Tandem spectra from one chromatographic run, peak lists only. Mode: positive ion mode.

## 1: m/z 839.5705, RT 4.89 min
mz_values: [133.0841, 835.6206, 839.5693]
intensity_values: [73, 126, 9999]

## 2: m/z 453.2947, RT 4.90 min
mz_values: [89.0581, 133.0820, 155.1001, 177.1111, 183.2068, 199.1337, 251.0711, 279.2098, 351.2154, 428.7653, 450.2943, 450.7881, 451.3057, 453.2935]
intensity_values: [141, 304, 101, 285, 127, 99, 73, 66, 73, 71, 90, 215, 101, 9999]

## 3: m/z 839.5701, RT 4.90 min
mz_values: [835.6237, 836.6099, 839.5703]
intensity_values: [113, 102, 9999]

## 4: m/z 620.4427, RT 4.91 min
mz_values: [321.2398, 475.9928, 477.9965, 540.0036, 558.0148, 620.4421]
intensity_values: [569, 300, 166, 608, 275, 9999]

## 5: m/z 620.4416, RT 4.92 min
mz_values: [325.1970, 393.9690, 477.9858, 540.0040, 558.0137, 620.4423]
intensity_values: [262, 181, 185, 745, 151, 9999]

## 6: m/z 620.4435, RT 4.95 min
mz_values: [477.9937, 540.0037, 620.4433]
intensity_values: [159, 464, 9999]

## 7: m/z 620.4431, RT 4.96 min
mz_values: [477.9928, 540.0077, 558.0175, 620.4431]
intensity_values: [148, 341, 180, 9999]

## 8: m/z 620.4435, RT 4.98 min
mz_values: [331.9541, 393.9708, 475.9984, 477.9883, 540.0070, 558.0187, 620.4419]
intensity_values: [219, 168, 216, 351, 856, 262, 9999]

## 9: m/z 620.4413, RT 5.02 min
mz_values: [331.9518, 393.9717, 413.9782, 475.9924, 477.9908, 540.0071, 558.0173, 620.4429]
intensity_values: [218, 144, 146, 185, 218, 686, 207, 9999]

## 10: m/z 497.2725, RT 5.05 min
mz_values: [109.1007, 226.9468, 285.2133, 296.0712, 339.1408, 364.9171, 375.2137, 377.2790, 441.2159, 448.4082, 477.2021, 494.3246, 495.2553, 497.2758]
intensity_values: [704, 469, 587, 469, 821, 493, 516, 774, 1009, 610, 657, 868, 633, 9999]

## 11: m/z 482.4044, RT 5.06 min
mz_values: [89.0560, 99.1134, 133.0802, 177.1094, 183.2131, 283.1772, 284.1753, 421.3583, 422.3567, 439.3568, 465.3780, 466.3818, 467.3827, 482.4022]
intensity_values: [1383, 707, 2412, 1158, 627, 4372, 900, 1608, 659, 997, 9999, 2428, 981, 3779]

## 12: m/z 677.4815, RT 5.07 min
mz_values: [131.0751, 337.1111, 349.2677, 365.1289, 366.1408, 564.3394, 619.3989, 619.4442, 674.4349, 675.3768, 675.4560, 675.5256, 675.6824, 677.4813]
intensity_values: [232, 479, 209, 889, 448, 224, 201, 286, 332, 232, 495, 201, 216, 9999]

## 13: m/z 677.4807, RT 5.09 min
mz_values: [177.0204, 277.2190, 295.0225, 337.1038, 351.2355, 365.1373, 366.1111, 366.1402, 422.1180, 644.2984, 672.4124, 675.4114, 675.4621, 677.4787]
intensity_values: [162, 284, 324, 648, 162, 1728, 182, 162, 176, 344, 182, 459, 250, 9999]

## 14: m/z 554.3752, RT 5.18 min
mz_values: [109.0988, 140.0946, 235.0582, 399.2458, 401.2826, 427.1331, 493.3322, 510.0246, 546.8334, 551.6303, 551.8495, 552.3878, 552.6290, 554.3741]
intensity_values: [269, 354, 387, 279, 344, 301, 301, 269, 290, 795, 269, 483, 440, 9999]

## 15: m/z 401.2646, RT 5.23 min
mz_values: [106.9862, 115.9563, 118.9525, 163.0847, 173.1219, 262.1824, 328.9906, 348.9961, 357.9845, 366.9926, 378.0006, 399.1909, 399.3023, 401.2674]
intensity_values: [610, 529, 569, 529, 569, 589, 549, 569, 529, 935, 772, 610, 2154, 9999]

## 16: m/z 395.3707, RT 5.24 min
mz_values: [107.0805, 121.0947, 133.0984, 135.1232, 145.0979, 159.1131, 173.1306, 187.1511, 191.1774, 199.1416, 259.2418, 337.1057, 378.3067, 395.3655]
intensity_values: [802, 699, 1194, 699, 1279, 2184, 1041, 819, 665, 699, 631, 1075, 1109, 9999]

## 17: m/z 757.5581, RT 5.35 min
mz_values: [243.1091, 265.1651, 323.7420, 377.2678, 378.2689, 403.2835, 404.2862, 405.2886, 413.3114, 439.2320, 455.0898, 677.8516, 743.1669, 754.4942]
intensity_values: [166, 150, 171, 5346, 1266, 9999, 1805, 411, 166, 171, 187, 224, 262, 283]

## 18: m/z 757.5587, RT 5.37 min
mz_values: [263.9363, 377.2663, 377.3166, 378.2697, 396.2649, 403.2378, 403.2813, 404.2412, 404.2840, 406.2979, 445.2933, 485.1010, 754.5004, 755.4913]
intensity_values: [514, 7914, 446, 2395, 460, 771, 9999, 595, 2422, 649, 474, 460, 568, 501]

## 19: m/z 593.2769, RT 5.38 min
mz_values: [101.0928, 108.0801, 117.0910, 137.1035, 175.1328, 176.1334, 233.1769, 323.6862, 403.2806, 445.7808, 457.1593, 539.2672, 590.3834, 593.2723]
intensity_values: [594, 788, 865, 375, 1446, 568, 530, 413, 1072, 413, 426, 543, 801, 9999]

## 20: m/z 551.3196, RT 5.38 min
mz_values: [129.0413, 131.0694, 169.0055, 223.0656, 317.2520, 327.2018, 400.2129, 428.7328, 460.2713, 477.2447, 548.3880, 549.3040, 549.3613, 551.3188]
intensity_values: [805, 597, 571, 805, 571, 649, 987, 571, 753, 1481, 623, 883, 1532, 9999]

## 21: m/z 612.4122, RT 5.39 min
mz_values: [147.0037, 192.0665, 276.2542, 314.0092, 403.2902, 411.3616, 448.2196, 484.3319, 550.0723, 575.3614, 609.3547, 610.3480, 610.4542, 612.4124]
intensity_values: [865, 687, 763, 865, 1680, 1730, 763, 712, 814, 865, 1247, 890, 814, 9999]

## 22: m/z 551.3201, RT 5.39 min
mz_values: [131.0689, 157.1215, 196.9793, 263.1529, 267.1591, 268.1263, 403.2797, 449.2567, 477.2492, 495.3534, 505.2544, 522.2206, 549.3219, 551.3206]
intensity_values: [1028, 373, 333, 272, 292, 262, 262, 343, 403, 262, 262, 312, 978, 9999]

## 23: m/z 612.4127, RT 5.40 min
mz_values: [123.0416, 268.8514, 273.6952, 277.2120, 361.1704, 411.3592, 426.2815, 459.1099, 547.3632, 577.4697, 609.3377, 610.4175, 610.4402, 612.4135]
intensity_values: [460, 390, 487, 362, 362, 418, 376, 376, 557, 362, 627, 418, 543, 9999]

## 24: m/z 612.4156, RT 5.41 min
mz_values: [99.0724, 215.1468, 285.1869, 328.1875, 349.2517, 365.1552, 371.1072, 419.2390, 510.4034, 575.2874, 609.4072, 609.8377, 610.4412, 612.4164]
intensity_values: [281, 405, 258, 360, 360, 281, 438, 326, 270, 360, 1034, 427, 348, 9999]

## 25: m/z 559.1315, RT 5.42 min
mz_values: [87.0405, 223.0773, 225.0615, 229.1573, 317.1107, 331.2462, 357.0656, 359.0709, 373.0994, 403.2948, 417.2425, 499.3770, 539.2870, 559.1292]
intensity_values: [233, 239, 396, 157, 163, 157, 163, 190, 504, 157, 163, 173, 173, 9999]

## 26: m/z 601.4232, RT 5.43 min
mz_values: [81.0272, 117.0865, 157.0984, 175.1302, 176.1244, 186.1248, 215.1456, 233.1730, 244.1682, 265.0461, 403.2859, 447.2949, 598.3716, 599.4975]
intensity_values: [2739, 4126, 2112, 4323, 1221, 9999, 4289, 1352, 2905, 1221, 1551, 2376, 1286, 1286]

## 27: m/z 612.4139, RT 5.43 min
mz_values: [137.0564, 173.0759, 180.8528, 283.2610, 338.0997, 442.3780, 546.0334, 546.5168, 564.4255, 576.2982, 609.3870, 609.4777, 610.5692, 612.4109]
intensity_values: [433, 501, 490, 740, 512, 364, 376, 421, 421, 376, 376, 376, 604, 9999]

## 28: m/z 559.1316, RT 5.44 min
mz_values: [152.0804, 187.1491, 207.1408, 210.1230, 225.0434, 225.0755, 266.1408, 267.1561, 357.0756, 474.2809, 532.3295, 556.3918, 557.3323, 559.1299]
intensity_values: [305, 295, 536, 277, 323, 258, 258, 360, 323, 295, 369, 314, 563, 9999]

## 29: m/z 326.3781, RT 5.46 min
mz_values: [97.0980, 109.1020, 181.1897, 185.2040, 187.2252, 223.2405, 249.0891, 265.0993, 279.2219, 281.1884, 283.2880, 298.0274, 311.2947, 326.3810]
intensity_values: [461, 632, 496, 410, 342, 530, 359, 478, 393, 632, 393, 547, 393, 9999]

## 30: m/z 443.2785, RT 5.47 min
mz_values: [123.1155, 198.8666, 205.0832, 285.2325, 305.2538, 313.1653, 321.2771, 346.2818, 383.2578, 384.2627, 423.3644, 441.3485, 441.3758, 443.2773]
intensity_values: [660, 400, 341, 330, 565, 412, 542, 530, 400, 448, 648, 341, 542, 9999]

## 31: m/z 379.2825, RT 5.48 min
mz_values: [98.9812, 125.0173, 155.0125, 226.9516, 246.1973, 258.9197, 293.0407, 313.0619, 324.2815, 357.1981, 361.1918, 377.2717, 379.2829]
intensity_values: [201, 218, 148, 209, 175, 227, 192, 148, 227, 445, 236, 462, 9999]

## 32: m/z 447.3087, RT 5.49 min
mz_values: [125.1020, 161.1301, 165.0869, 180.0529, 281.0168, 301.2396, 387.2817, 411.3689, 428.3889, 429.3769, 444.3267, 445.2322, 445.3347, 447.3086]
intensity_values: [379, 394, 539, 335, 379, 394, 904, 845, 408, 816, 510, 1705, 671, 9999]

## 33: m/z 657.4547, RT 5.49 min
mz_values: [82.9289, 270.0772, 298.0812, 299.1555, 417.2990, 434.1190, 519.8802, 539.7576, 645.4402, 648.0380, 653.8763, 655.1506, 655.3692, 657.4545]
intensity_values: [492, 462, 328, 328, 373, 328, 358, 343, 521, 596, 358, 447, 417, 9999]

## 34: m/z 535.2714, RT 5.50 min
mz_values: [169.0951, 363.1698, 364.1814, 379.2828, 419.2325, 420.2426, 435.2582, 447.2171, 475.2962, 497.2770, 507.2803, 532.3900, 533.3888, 535.2718]
intensity_values: [239, 459, 390, 358, 698, 641, 245, 308, 1169, 339, 358, 258, 346, 9999]

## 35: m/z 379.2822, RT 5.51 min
mz_values: [130.9982, 150.0576, 174.9881, 189.0002, 243.0618, 261.2285, 337.1711, 339.1734, 341.1950, 357.1963, 359.1894, 377.2709, 377.3099, 379.2814]
intensity_values: [417, 435, 978, 724, 489, 453, 435, 507, 543, 1196, 435, 870, 543, 9999]

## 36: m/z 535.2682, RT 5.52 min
mz_values: [129.0525, 233.1760, 252.0553, 363.1694, 364.1721, 419.2279, 475.3006, 495.3604, 497.2869, 522.4302, 532.3997, 533.1057, 533.3765, 535.2720]
intensity_values: [671, 627, 844, 1926, 823, 1493, 1125, 823, 671, 627, 887, 801, 887, 9999]

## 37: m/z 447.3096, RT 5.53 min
mz_values: [110.0575, 125.0900, 139.0717, 182.0589, 203.1149, 281.0649, 303.2376, 327.2188, 409.3583, 429.3787, 444.3280, 445.2330, 445.2884, 447.3085]
intensity_values: [451, 503, 624, 416, 676, 503, 728, 520, 416, 451, 659, 1473, 953, 9999]

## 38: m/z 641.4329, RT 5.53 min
mz_values: [141.1573, 152.9966, 186.1204, 337.1002, 353.1309, 391.3115, 403.2891, 406.3066, 477.1976, 477.3460, 503.3371, 638.9392, 639.4235, 641.4335]
intensity_values: [329, 286, 295, 321, 355, 511, 381, 286, 312, 295, 269, 373, 260, 9999]

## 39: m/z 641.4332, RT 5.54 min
mz_values: [101.0950, 117.0872, 137.0507, 215.1439, 349.2734, 391.3187, 403.2748, 541.3814, 638.4323, 639.3726, 639.4683, 639.5020, 639.6232, 641.4365]
intensity_values: [278, 466, 270, 425, 311, 286, 327, 311, 360, 270, 278, 270, 393, 9999]

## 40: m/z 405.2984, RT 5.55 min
mz_values: [97.0595, 163.0778, 203.1711, 255.1765, 285.2615, 303.2354, 345.2500, 361.0635, 366.1713, 381.0088, 403.1779, 403.2151, 403.2815, 405.2984]
intensity_values: [145, 587, 163, 163, 175, 260, 169, 175, 188, 157, 181, 309, 1361, 9999]

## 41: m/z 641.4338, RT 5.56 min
mz_values: [113.0932, 116.0748, 157.0994, 186.1310, 244.1660, 329.1972, 391.3112, 470.3110, 479.3582, 481.8791, 595.5486, 606.1871, 639.4102, 641.4329]
intensity_values: [242, 260, 341, 242, 287, 224, 224, 251, 242, 251, 233, 251, 350, 9999]

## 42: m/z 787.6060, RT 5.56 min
mz_values: [175.1319, 197.9944, 233.1687, 337.1043, 365.1430, 366.1445, 403.2823, 405.2970, 406.3064, 407.3096, 585.2760, 610.9797, 785.2026, 785.5238]
intensity_values: [775, 775, 882, 1550, 962, 1177, 4277, 9999, 1844, 802, 749, 775, 1444, 1123]

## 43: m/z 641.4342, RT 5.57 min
mz_values: [108.0791, 121.0959, 157.0990, 325.1971, 385.2365, 392.3216, 418.2920, 446.2892, 563.3724, 563.4622, 585.0284, 638.4501, 639.4035, 641.4352]
intensity_values: [265, 275, 328, 583, 254, 349, 307, 275, 434, 275, 297, 551, 360, 9999]

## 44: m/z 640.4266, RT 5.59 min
mz_values: [118.9688, 199.1687, 233.1721, 287.1131, 325.1972, 337.1361, 366.1362, 405.2841, 459.2869, 470.3540, 592.9078, 633.5357, 637.1667, 640.4261]
intensity_values: [904, 878, 825, 691, 771, 825, 691, 745, 718, 718, 771, 984, 745, 9999]

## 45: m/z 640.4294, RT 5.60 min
mz_values: [102.0938, 197.1293, 217.1054, 265.1601, 272.1080, 298.1634, 421.2109, 517.1029, 613.6891, 626.4484, 637.5013, 638.4236, 638.5214, 640.4257]
intensity_values: [665, 725, 1027, 846, 725, 815, 906, 997, 695, 755, 815, 755, 967, 9999]

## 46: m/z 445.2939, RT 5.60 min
mz_values: [163.1434, 179.0690, 183.9897, 197.1322, 205.1963, 240.1224, 247.2401, 305.2946, 337.2670, 365.1177, 401.2261, 439.8454, 443.3356, 445.2919]
intensity_values: [254, 211, 246, 368, 228, 254, 377, 237, 272, 237, 377, 438, 666, 9999]

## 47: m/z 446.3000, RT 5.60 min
mz_values: [123.0776, 133.1015, 135.1130, 176.9512, 193.0480, 197.1548, 251.1596, 303.2883, 342.3218, 354.8077, 382.2134, 427.3592, 444.3423, 446.2962]
intensity_values: [2401, 1029, 2009, 1127, 1176, 1323, 1029, 1127, 1421, 1029, 1029, 2304, 1666, 9999]

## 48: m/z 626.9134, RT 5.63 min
mz_values: [214.1346, 232.9191, 302.7064, 395.9771, 415.9680, 542.0167, 589.3500, 623.0336, 623.4633, 624.0351, 624.3814, 625.0367, 625.3129, 626.9185]
intensity_values: [559, 559, 594, 577, 979, 1399, 664, 6415, 716, 9999, 559, 2990, 612, 1451]

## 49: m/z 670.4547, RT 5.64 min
mz_values: [173.1283, 302.7100, 331.2261, 347.1274, 505.3356, 631.5150, 667.4470, 667.5049, 667.7879, 668.0665, 668.1173, 668.4274, 668.5173, 670.4558]
intensity_values: [371, 371, 423, 423, 474, 474, 525, 589, 461, 423, 1127, 461, 807, 9999]

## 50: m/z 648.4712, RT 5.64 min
mz_values: [79.0605, 108.0829, 117.0878, 137.0994, 157.1195, 175.1317, 204.1544, 233.1637, 291.2085, 337.0626, 337.1066, 425.3121, 645.4088, 645.5994]
intensity_values: [785, 2420, 3100, 722, 849, 3779, 807, 1550, 785, 743, 9999, 1104, 743, 701]

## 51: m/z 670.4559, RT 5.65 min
mz_values: [271.1230, 273.9899, 277.2309, 302.2080, 331.2253, 360.7512, 405.2959, 644.5940, 667.4451, 667.7785, 667.9894, 668.1022, 668.4723, 670.4553]
intensity_values: [247, 255, 287, 255, 303, 239, 271, 231, 295, 375, 391, 231, 853, 9999]

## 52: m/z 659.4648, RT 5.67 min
mz_values: [81.0258, 99.0757, 117.0855, 157.1023, 175.1269, 186.1215, 215.1447, 233.1692, 244.1664, 273.1890, 331.2308, 389.2522, 447.3063, 448.2957]
intensity_values: [1783, 2337, 4121, 4096, 3325, 7660, 9999, 2145, 5034, 3300, 1638, 1927, 2169, 2192]

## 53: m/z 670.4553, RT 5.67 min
mz_values: [138.0576, 155.0171, 186.1235, 372.9854, 447.2887, 563.3707, 659.9620, 667.3675, 667.4442, 667.5082, 668.1212, 668.4595, 668.5347, 670.4551]
intensity_values: [195, 195, 384, 202, 269, 215, 256, 397, 626, 774, 579, 619, 236, 9999]

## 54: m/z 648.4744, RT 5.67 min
mz_values: [101.0967, 108.0831, 115.0713, 117.0884, 137.1048, 166.1277, 175.1324, 204.1513, 233.1731, 262.1948, 309.2230, 320.2293, 337.1033, 425.3210]
intensity_values: [1659, 5478, 1899, 4716, 3864, 1572, 3537, 3471, 1092, 1070, 1725, 1113, 9999, 1070]

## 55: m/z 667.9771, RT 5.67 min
mz_values: [115.0723, 178.9917, 182.0598, 186.1295, 221.1138, 293.2194, 314.2558, 375.3325, 495.3487, 524.4086, 622.4351, 659.4675, 665.4387, 666.4480]
intensity_values: [2180, 2330, 2556, 3684, 2330, 2256, 2707, 2932, 2256, 2406, 2481, 2481, 9999, 3008]

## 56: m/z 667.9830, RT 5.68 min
mz_values: [157.1027, 175.1310, 186.1201, 244.1604, 319.0358, 323.0841, 331.2117, 569.5978, 593.1799, 645.5967, 654.4086, 661.7497, 664.3970, 665.4376]
intensity_values: [1963, 2575, 4477, 2086, 1963, 4233, 2883, 2700, 2208, 2147, 2025, 2270, 2639, 9999]

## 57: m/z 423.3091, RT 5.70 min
mz_values: [109.0621, 134.9954, 243.0305, 284.1694, 321.1434, 363.2961, 365.1321, 371.0550, 379.7867, 407.3484, 421.2127, 421.2484, 421.3212, 423.3072]
intensity_values: [408, 482, 408, 594, 482, 482, 408, 538, 519, 464, 538, 928, 1039, 9999]

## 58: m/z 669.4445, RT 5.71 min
mz_values: [137.1084, 192.1065, 251.1949, 273.1833, 311.2898, 388.9871, 563.3831, 621.4244, 644.6026, 666.4432, 667.3990, 667.4567, 667.5739, 669.4462]
intensity_values: [692, 961, 654, 673, 1230, 654, 807, 1289, 750, 1981, 961, 1769, 712, 9999]

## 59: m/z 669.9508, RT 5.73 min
mz_values: [211.0207, 265.1444, 372.0987, 523.1988, 603.9675, 666.4252, 666.4986, 666.7454, 667.4454, 667.5040, 667.5837, 667.7982, 668.1356, 669.9503]
intensity_values: [1066, 1188, 1106, 1188, 1066, 1106, 1434, 1394, 2376, 2049, 1066, 2458, 2705, 9999]

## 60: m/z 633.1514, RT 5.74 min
mz_values: [117.0880, 175.1293, 223.0641, 225.0420, 299.0804, 355.0719, 357.0658, 371.1002, 372.1032, 373.1008, 374.0949, 630.3931, 630.8857, 633.1481]
intensity_values: [264, 280, 942, 280, 423, 293, 795, 494, 611, 779, 364, 402, 389, 9999]

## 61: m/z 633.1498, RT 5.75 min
mz_values: [108.0797, 223.0642, 224.0629, 225.0648, 299.0640, 355.0682, 356.0729, 357.0689, 371.1013, 372.1012, 373.1014, 374.1010, 630.3940, 633.1516]
intensity_values: [385, 351, 420, 598, 437, 316, 322, 529, 437, 678, 724, 477, 598, 9999]

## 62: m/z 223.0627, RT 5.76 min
mz_values: [153.9568, 182.9626, 183.9568, 192.0010, 198.9780, 200.9694, 207.0292, 223.0663]
intensity_values: [2394, 3662, 2534, 2817, 2534, 9999, 2817, 5634]

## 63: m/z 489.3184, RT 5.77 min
mz_values: [113.0595, 147.9875, 193.1147, 287.2737, 307.2589, 429.2914, 445.2124, 455.3127, 467.8189, 469.2429, 486.3936, 487.2682, 487.3623, 489.3191]
intensity_values: [418, 441, 595, 485, 485, 1189, 595, 573, 485, 529, 749, 639, 1476, 9999]

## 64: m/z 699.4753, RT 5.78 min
mz_values: [184.0652, 186.1266, 233.1812, 297.0953, 337.0678, 337.1084, 349.2684, 369.7555, 429.2763, 583.8953, 673.4173, 680.5018, 684.5041, 699.4765]
intensity_values: [286, 622, 405, 286, 286, 395, 316, 375, 316, 286, 415, 296, 355, 9999]

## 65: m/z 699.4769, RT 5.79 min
mz_values: [117.0865, 137.0671, 233.1743, 264.1818, 273.1845, 291.2199, 337.0974, 356.9950, 438.8729, 563.3746, 621.4048, 697.4176, 697.4818, 699.4730]
intensity_values: [290, 189, 272, 201, 344, 225, 332, 189, 213, 195, 189, 261, 272, 9999]

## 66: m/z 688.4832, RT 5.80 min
mz_values: [115.0718, 117.0862, 157.1029, 175.1307, 186.1223, 215.1436, 233.1739, 244.1669, 273.1843, 302.2082, 389.2385, 447.2923, 563.3772, 679.4475]
intensity_values: [2311, 7148, 2829, 9999, 8529, 5917, 3454, 7040, 5097, 3239, 2138, 5073, 2138, 2095]

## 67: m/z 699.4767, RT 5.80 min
mz_values: [99.0750, 133.0854, 175.1290, 186.1222, 215.1430, 310.9965, 505.3369, 612.7509, 695.9160, 696.4149, 696.9141, 696.9811, 697.5233, 699.4754]
intensity_values: [186, 175, 377, 164, 202, 158, 300, 202, 186, 426, 207, 175, 169, 9999]

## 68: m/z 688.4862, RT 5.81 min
mz_values: [81.0253, 115.0697, 117.0874, 157.0999, 175.1322, 185.1138, 186.1236, 215.1446, 233.1739, 244.1647, 273.1892, 331.2262, 389.2511, 447.2917]
intensity_values: [4370, 2409, 8808, 4099, 3379, 3603, 9999, 7543, 2837, 3874, 3806, 3401, 2455, 2185]

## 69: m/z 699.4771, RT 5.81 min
mz_values: [157.0983, 161.1245, 360.9664, 389.2409, 390.2747, 405.3160, 445.2795, 563.4263, 630.8187, 690.2548, 696.4404, 696.9366, 697.4792, 699.4775]
intensity_values: [274, 218, 239, 253, 232, 239, 330, 232, 239, 232, 246, 302, 267, 9999]

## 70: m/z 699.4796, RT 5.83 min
mz_values: [107.0682, 215.1510, 243.1575, 255.2077, 292.1916, 331.7292, 337.1120, 367.0428, 384.7441, 387.2224, 430.9799, 696.5211, 697.5134, 699.4748]
intensity_values: [266, 491, 368, 317, 266, 286, 440, 266, 327, 307, 276, 307, 429, 9999]

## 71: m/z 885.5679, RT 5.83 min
mz_values: [199.0906, 252.0051, 293.2041, 317.2198, 334.8419, 418.2385, 489.3285, 607.1266, 607.2457, 760.9424, 838.7247, 858.5703, 881.6119, 885.5705]
intensity_values: [645, 887, 752, 968, 645, 860, 645, 860, 672, 645, 672, 1317, 618, 9999]

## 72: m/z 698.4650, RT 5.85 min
mz_values: [261.1115, 291.2040, 320.2249, 323.2239, 341.2684, 377.7530, 408.2329, 423.3608, 545.3784, 630.1562, 691.2317, 695.4536, 696.4935, 698.4716]
intensity_values: [954, 855, 855, 954, 954, 855, 954, 921, 888, 954, 1118, 987, 1184, 9999]

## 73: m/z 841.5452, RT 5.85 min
mz_values: [173.0739, 186.1223, 190.9044, 241.1128, 373.3125, 489.3469, 507.2819, 511.3680, 533.3659, 534.3778, 551.3024, 584.9695, 761.7574, 841.5402]
intensity_values: [415, 722, 776, 469, 686, 451, 433, 433, 541, 632, 686, 487, 469, 9999]

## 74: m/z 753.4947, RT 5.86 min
mz_values: [273.2164, 313.2501, 323.0873, 367.2548, 408.2473, 444.8777, 446.3087, 519.0391, 551.2888, 560.5131, 583.3950, 586.5182, 751.5248, 753.4907]
intensity_values: [374, 387, 325, 374, 337, 387, 399, 399, 537, 325, 325, 437, 499, 9999]

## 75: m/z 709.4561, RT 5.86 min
mz_values: [175.1345, 187.1564, 204.1592, 365.1293, 368.2558, 401.2922, 446.3104, 524.3920, 524.9106, 527.4260, 661.9523, 706.4655, 707.4475, 709.4594]
intensity_values: [880, 618, 787, 2003, 787, 936, 787, 693, 899, 637, 618, 637, 936, 9999]

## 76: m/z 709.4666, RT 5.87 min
mz_values: [108.0841, 146.1097, 157.1233, 175.1275, 233.1729, 320.2366, 323.0797, 365.1394, 401.2874, 445.2871, 525.4151, 536.0034, 707.4120, 709.4587]
intensity_values: [1734, 1505, 918, 2500, 944, 1071, 1199, 1990, 1938, 1020, 1327, 969, 2678, 9999]

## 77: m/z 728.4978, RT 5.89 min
mz_values: [137.1062, 175.1331, 224.1659, 244.1636, 253.8398, 337.1020, 362.9546, 389.7775, 597.2639, 685.4431, 725.4351, 726.0057, 726.5104, 728.4976]
intensity_values: [506, 853, 584, 837, 553, 1991, 806, 506, 490, 569, 506, 600, 758, 9999]

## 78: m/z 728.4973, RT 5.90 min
mz_values: [117.0888, 157.1064, 302.2209, 331.7333, 337.1049, 338.1058, 485.3226, 679.4643, 725.4197, 725.5207, 725.5751, 726.0197, 726.5281, 728.4960]
intensity_values: [493, 251, 477, 259, 1131, 1002, 242, 242, 299, 315, 307, 388, 364, 9999]

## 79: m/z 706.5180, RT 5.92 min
mz_values: [99.0771, 101.0934, 108.0811, 117.0873, 118.0897, 137.1047, 157.1185, 166.1246, 175.1323, 204.1532, 233.1726, 262.1956, 291.2191, 365.1402]
intensity_values: [2822, 3198, 3134, 5517, 4326, 4450, 3762, 2759, 9999, 2634, 8964, 3230, 3354, 3667]

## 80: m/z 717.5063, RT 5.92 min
mz_values: [81.0274, 117.0897, 157.1019, 175.1323, 186.1232, 215.1443, 233.1750, 244.1661, 273.1848, 291.2144, 302.2059, 302.7137, 447.3003, 621.4154]
intensity_values: [2442, 6645, 7948, 5927, 8632, 5014, 4331, 9999, 4462, 2573, 7294, 2573, 2834, 2834]

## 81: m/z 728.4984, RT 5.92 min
mz_values: [117.0874, 118.0896, 122.0646, 267.8130, 291.2103, 337.1052, 338.1073, 360.3255, 447.2926, 546.3693, 721.1144, 726.0046, 726.5165, 728.4981]
intensity_values: [332, 197, 186, 219, 186, 597, 231, 174, 467, 214, 208, 174, 433, 9999]

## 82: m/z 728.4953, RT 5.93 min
mz_values: [87.0360, 157.1011, 180.9895, 185.1208, 244.1659, 302.2104, 337.1050, 441.2256, 447.3067, 661.4525, 677.4414, 718.0244, 726.5226, 728.4978]
intensity_values: [201, 263, 232, 222, 201, 181, 222, 191, 299, 196, 222, 248, 310, 9999]

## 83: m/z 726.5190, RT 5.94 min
mz_values: [81.0258, 108.0825, 117.0914, 137.1003, 166.1435, 175.1339, 195.1467, 273.1860, 283.2139, 331.2306, 418.2810, 445.8094, 505.3353, 664.4672]
intensity_values: [3889, 7553, 9999, 3222, 3554, 4665, 5776, 3776, 3999, 6113, 5331, 3999, 3444, 5000]

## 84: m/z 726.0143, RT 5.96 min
mz_values: [99.0773, 117.0852, 137.1311, 166.1251, 175.1225, 233.1777, 339.1122, 389.2523, 398.7804, 664.4991, 684.0046, 685.4427, 715.0244, 726.0123]
intensity_values: [2837, 5390, 2481, 3972, 2978, 3120, 2340, 2624, 2411, 3830, 2978, 3120, 2411, 9999]

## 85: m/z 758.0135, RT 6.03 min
mz_values: [115.0725, 175.1350, 278.1883, 318.7995, 401.2842, 531.3559, 596.6880, 633.4327, 679.4598, 754.4797, 754.8334, 755.4991, 756.0074, 758.0220]
intensity_values: [400, 372, 372, 345, 386, 455, 386, 483, 772, 938, 400, 483, 593, 9999]

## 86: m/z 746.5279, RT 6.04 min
mz_values: [99.0760, 115.0716, 117.0872, 175.1319, 186.1217, 215.1438, 233.1726, 273.1860, 302.2081, 331.2352, 621.4176, 679.4603, 737.5025, 744.8392]
intensity_values: [4699, 2258, 5576, 3064, 9999, 5000, 2766, 4609, 4653, 2995, 3203, 2235, 2396, 2580]

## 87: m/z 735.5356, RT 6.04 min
mz_values: [99.0738, 102.0961, 108.0818, 115.0717, 117.0866, 137.1040, 157.1153, 166.1264, 175.1318, 195.1483, 204.1525, 233.1765, 291.2162, 465.3461]
intensity_values: [2320, 1741, 2355, 2389, 7475, 4982, 1946, 2115, 9999, 1946, 3823, 9691, 4265, 2115]

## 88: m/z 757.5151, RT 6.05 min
mz_values: [175.1320, 206.1386, 214.1336, 244.1632, 255.1590, 305.0047, 382.2238, 675.9974, 753.4990, 754.0298, 754.4819, 755.0327, 755.5447, 757.5146]
intensity_values: [506, 331, 288, 418, 279, 305, 497, 288, 410, 288, 567, 749, 401, 9999]

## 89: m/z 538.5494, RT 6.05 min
mz_values: [177.1618, 254.2526, 281.2956, 282.2803, 283.2850, 299.3074, 300.3120, 301.3059, 318.7954, 336.8098, 381.8019, 444.3860, 489.8049, 536.4382]
intensity_values: [255, 300, 2365, 9999, 1273, 5375, 1262, 238, 266, 306, 232, 628, 458, 622]

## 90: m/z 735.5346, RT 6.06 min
mz_values: [101.0919, 108.0819, 115.0683, 117.0870, 137.1042, 166.1251, 175.1307, 195.1468, 204.1517, 224.1686, 233.1744, 262.1970, 291.2171, 349.2575]
intensity_values: [2169, 3940, 1670, 8568, 6816, 4973, 8227, 3081, 5043, 1617, 9999, 3047, 3357, 2358]

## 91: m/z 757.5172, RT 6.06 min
mz_values: [99.0732, 117.0895, 137.1087, 175.1316, 186.1242, 445.2662, 516.1695, 739.5801, 754.3923, 754.4872, 754.5273, 755.0371, 755.5486, 757.5168]
intensity_values: [277, 395, 241, 328, 471, 189, 195, 200, 189, 225, 200, 231, 318, 9999]

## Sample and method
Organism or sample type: Homo sapiens
MS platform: maXis
Sample: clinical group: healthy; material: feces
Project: DrugMetabolism
Accession: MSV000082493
